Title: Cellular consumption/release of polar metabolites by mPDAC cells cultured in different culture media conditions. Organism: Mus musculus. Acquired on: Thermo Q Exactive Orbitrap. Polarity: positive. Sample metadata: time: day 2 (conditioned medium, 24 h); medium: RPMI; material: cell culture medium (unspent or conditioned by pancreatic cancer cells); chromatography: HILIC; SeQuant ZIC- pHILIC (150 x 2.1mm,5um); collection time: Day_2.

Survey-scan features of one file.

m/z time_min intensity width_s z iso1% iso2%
189.088 3.51 8.5e4 8 - - -
115.997 3.51 8.4e4 11 - - -
107.608 3.51 8.4e4 7 - - -
98.832 3.51 7.6e4 8 - - -
106.000 3.51 7.0e4 5 - - -
88.810 3.51 6.5e4 7 - - -
215.100 3.53 6.2e5 7 2 29 -
310.132 3.53 5.5e5 8 1 28 -
162.114 3.53 4.1e5 6 - - -
102.093 3.53 4.1e5 7 - - -
84.059 3.53 4.0e5 5 - - -
246.134 3.53 3.8e5 8 - - -
220.150 3.53 3.7e5 6 - - -
152.071 3.53 3.7e5 7 - - -
159.524 3.53 3.5e5 7 - - -
127.069 3.53 3.0e5 7 - - -
79.029 3.53 2.7e5 413 - - -
135.549 3.53 2.4e5 7 - - -
85.066 3.53 2.4e5 7 - - -
80.050 3.53 2.2e5 6 - - -
194.082 3.53 2.1e5 6 - - -
293.157 3.53 2.0e5 7 - - -
159.584 3.53 2.0e5 7 - - -
79.042 3.53 1.8e5 8 - - -
374.172 3.53 1.8e5 6 - - -
196.092 3.53 1.8e5 10 - - -
314.181 3.53 1.7e5 7 - - -
250.888 3.53 1.6e5 7 - - -
215.139 3.53 1.6e5 6 - - -
638.121 3.53 1.6e5 6 - - -
235.119 3.53 1.6e5 8 - - -
142.520 3.53 1.6e5 5 - - -
193.092 3.53 1.6e5 6 - - -
188.445 3.53 1.5e5 7 - - -
167.082 3.53 1.5e5 11 - - -
218.139 3.53 1.4e5 11 - - -
523.469 3.53 1.4e5 10 - - -
133.073 3.53 1.4e5 6 - - -
119.072 3.53 1.4e5 7 - - -
92.482 3.53 1.4e5 10 - - -
228.124 3.53 1.4e5 16 - - -
149.337 3.53 1.3e5 5 - - -
162.562 3.53 1.3e5 7 - - -
221.039 3.53 1.2e5 7 - - -
216.328 3.53 1.2e5 7 - - -
155.107 3.53 1.2e5 12 - - -
189.149 3.53 1.1e5 18 - - -
136.105 3.53 1.1e5 6 - - -
109.809 3.53 1.1e5 5 - - -
165.625 3.53 1.1e5 6 - - -
158.611 3.53 1.1e5 10 - - -
212.129 3.53 1.0e5 14 - - -
184.109 3.53 1.0e5 11 - - -
184.731 3.53 1.0e5 7 - - -
340.350 3.53 1.0e5 18 - - -
384.587 3.53 1.0e5 11 - - -
119.328 3.53 9.9e4 5 - - -
119.061 3.53 9.5e4 7 - - -
464.285 3.53 8.8e4 11 - - -
360.179 3.53 8.3e4 11 - - -
181.163 3.53 7.7e4 6 - - -
186.113 3.53 7.3e4 10 - - -
326.197 3.53 6.8e4 23 - - -
120.102 3.55 3.6e5 66 - - -
246.157 3.55 3.6e5 7 - - -
173.102 3.55 2.5e5 7 - - -
180.066 3.55 2.4e5 5 - - -
662.503 3.55 1.7e5 8 - - -
647.460 3.55 1.6e5 36 - - -
180.102 3.55 1.3e5 13 - - -
176.038 3.55 1.2e5 7 - - -
128.710 3.55 1.2e5 6 - - -
159.467 3.55 1.1e5 6 - - -
250.989 3.55 1.0e5 25 - - -
203.140 3.55 8.3e4 10 - - -
452.396 3.55 7.8e4 27 - - -
218.176 3.55 6.6e4 11 - - -
174.055 3.57 2.2e5 6 - - -
166.109 3.57 2.0e5 16 - - -
129.091 3.57 1.9e5 6 - - -
174.113 3.57 1.6e5 13 - - -
102.128 3.57 7.3e4 19 - - -
92.089 3.59 1.8e5 12 - - -
144.066 3.59 1.6e5 19 - - -
174.117 3.59 1.6e5 10 - - -
154.123 3.59 1.5e5 13 - - -
168.069 3.59 7.9e4 23 - - -
157.170 3.59 7.5e4 43 - - -
195.067 3.61 1.6e5 7 - - -
191.092 3.61 1.1e5 12 - - -
199.108 3.61 7.4e4 28 - - -
200.084 3.61 7.3e4 5 - - -
154.087 3.61 7.3e4 10 - - -
142.123 3.61 6.7e4 36 - - -
128.108 3.61 6.4e4 5 - - -
194.049 3.61 6.0e4 8 - - -
195.088 3.61 5.3e4 27 - - -
237.912 3.63 9.0e4 8 - - -
142.087 3.63 8.4e4 24 - - -
263.097 3.63 5.4e4 7 - - -
779.644 3.63 5.2e4 10 - - -
138.092 3.63 5.1e4 10 - - -
264.160 3.63 4.9e4 86 - - -
151.087 3.63 4.8e4 8 - - -
830.749 3.63 4.4e4 11 - - -
233.916 3.65 3.4e5 12 - - -
235.914 3.65 3.3e5 11 - - -
250.094 3.65 2.9e5 12 - - -
247.109 3.65 2.0e5 12 - - -
315.113 3.65 1.9e5 11 - - -
105.954 3.65 8.4e4 17 - - -
174.106 3.65 8.2e4 8 - - -
232.155 3.65 7.3e4 16 - - -
200.076 3.65 6.2e4 5 - - -
755.653 3.65 5.2e4 15 - - -
366.374 3.65 4.9e4 28 - - -
276.145 3.67 2.1e5 23 - - -
134.082 3.67 1.8e5 13 - - -
209.123 3.67 8.8e4 8 - - -
424.056 3.67 5.6e4 8 - - -
278.249 3.67 5.5e4 18 - - -
348.312 3.67 5.2e4 8 - - -
149.083 3.67 5.1e4 11 - - -
381.298 3.69 7.2e4 28 - - -
130.967 3.69 6.1e4 12 - - -
220.064 3.73 1.0e5 12 - - -
170.118 3.75 1.2e5 17 - - -
399.028 3.75 8.0e4 15 - - -
146.093 3.75 5.1e4 19 - - -
440.055 3.75 4.5e4 15 - - -
146.102 3.77 1.5e5 11 - - -
253.129 3.77 1.1e5 13 - - -
197.104 3.77 4.5e4 10 - - -
270.156 3.81 2.0e5 13 - - -
147.077 3.81 1.6e5 19 - - -
151.053 3.81 8.9e4 11 - - -
188.092 3.81 6.6e4 23 - - -
342.172 3.81 5.7e4 11 - - -
104.067 3.81 5.0e4 22 - - -
147.095 3.81 4.7e4 11 - - -
132.075 3.81 4.4e4 10 - - -
201.124 3.83 5.8e4 16 - - -
252.110 3.86 1.4e5 16 - - -
176.038 3.88 1.2e5 16 - - -
283.195 3.90 4.8e4 17 - - -
136.062 3.90 4.6e4 33 - - -
187.112 3.92 9.1e4 12 - - -
207.107 3.94 1.3e5 15 - - -
133.107 3.94 9.7e4 12 - - -
128.073 3.94 5.1e4 6 - - -
282.192 3.96 3.8e5 23 - - -
180.124 3.96 1.3e5 18 - - -
103.087 3.96 5.9e4 68 - - -
380.088 3.96 5.1e4 10 - - -
104.075 3.96 5.0e4 10 - - -
159.086 3.98 8.1e4 10 - - -
277.096 3.98 4.8e4 24 - - -
281.114 3.98 4.5e4 10 - - -
158.118 3.98 4.5e4 16 - - -
168.077 3.98 4.4e4 13 - - -
244.168 4.00 1.1e5 13 - - -
337.140 4.00 5.5e4 19 - - -
360.181 4.00 5.2e4 10 - - -
390.322 4.02 8.9e4 45 - - -
186.149 4.02 5.8e4 33 - - -
227.140 4.02 5.7e4 12 - - -
170.094 4.04 2.0e5 14 - - -
865.308 4.04 6.5e4 11 - - -
522.874 4.04 5.8e4 88 - - -
170.091 4.06 3.5e5 12 - - -
175.119 4.06 1.5e5 104 - - -
245.068 4.06 1.3e5 10 - - -
247.075 4.06 1.2e5 11 - - -
424.059 4.06 1.1e5 6 - - -
170.068 4.06 1.1e5 13 - - -
638.122 4.06 1.0e5 10 - - -
152.064 4.06 8.6e4 13 - - -
553.875 4.06 7.9e4 8 - - -
865.329 4.06 7.8e4 19 - - -
164.113 4.06 6.0e4 90 - - -
167.101 4.06 5.5e4 20 - - -
92.482 4.06 5.3e4 16 - - -
386.327 4.06 5.1e4 45 - - -
153.068 4.06 5.0e4 8 - - -
250.891 4.06 4.9e4 12 - - -
149.337 4.06 4.6e4 8 - - -
188.445 4.06 4.6e4 10 - - -
398.375 4.06 4.5e4 8 - - -
311.315 4.06 4.5e4 42 - - -
242.114 4.08 4.4e5 19 - - -
171.079 4.08 3.9e5 13 - - -
347.141 4.08 1.8e5 11 - - -
124.076 4.08 1.7e5 12 - - -
377.146 4.08 1.6e5 17 - - -
145.098 4.08 1.5e5 50 - - -
186.077 4.08 1.3e5 17 - - -
94.053 4.08 9.7e4 68 - - -
138.055 4.08 9.7e4 12 - - -
135.115 4.08 9.5e4 80 - - -
147.086 4.08 9.2e4 12 - - -
